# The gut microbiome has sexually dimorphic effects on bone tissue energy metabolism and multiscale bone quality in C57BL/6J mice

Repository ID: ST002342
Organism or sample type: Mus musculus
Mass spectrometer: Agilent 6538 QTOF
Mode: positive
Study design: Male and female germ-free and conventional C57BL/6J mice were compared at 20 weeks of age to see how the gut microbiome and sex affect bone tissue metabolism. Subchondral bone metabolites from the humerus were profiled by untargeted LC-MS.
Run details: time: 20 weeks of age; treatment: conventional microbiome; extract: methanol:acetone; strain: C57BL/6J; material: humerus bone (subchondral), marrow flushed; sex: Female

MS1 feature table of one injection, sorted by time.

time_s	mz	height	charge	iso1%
443	118.907	5.7e3	-	-
443	132.075	4.8e3	-	-
443	166.133	3.1e3	-	-
443	142.945	3.1e3	-	-
443	122.903	2.1e3	-	-
444	120.078	6.1e3	-	-
444	147.087	5.9e3	-	-
444	139.104	4.6e3	-	-
444	134.093	4.0e3	-	-
444	139.117	3.0e3	-	-
444	219.080	2.9e3	-	-
444	124.299	1.6e3	-	-
446	152.115	6.1e3	-	-
446	193.928	5.7e3	-	-
446	120.907	4.8e3	-	-
446	110.005	3.7e3	-	-
446	124.175	2.7e3	-	-
446	130.048	2.5e3	-	-
446	124.218	1.9e3	-	-
447	195.929	4.2e3	-	-
447	126.997	2.3e3	-	-
448	166.128	4.1e3	-	-
448	117.957	2.5e3	-	-
448	129.098	2.0e3	-	-
448	139.984	1.9e3	-	-
450	601.363	9.7e3	-	-
450	102.951	7.9e3	-	-
450	175.915	7.3e3	-	-
450	603.369	3.0e3	-	-
450	301.689	2.7e3	-	-
451	111.940	6.8e3	-	-
451	114.955	5.2e3	-	-
451	124.229	2.0e3	-	-
451	124.202	1.9e3	-	-
451	116.102	1.8e3	-	-
452	113.935	4.1e3	-	-
452	670.365	3.8e3	2	79
452	116.970	2.3e3	-	-
452	123.154	2.1e3	-	-
452	122.080	2.1e3	-	-
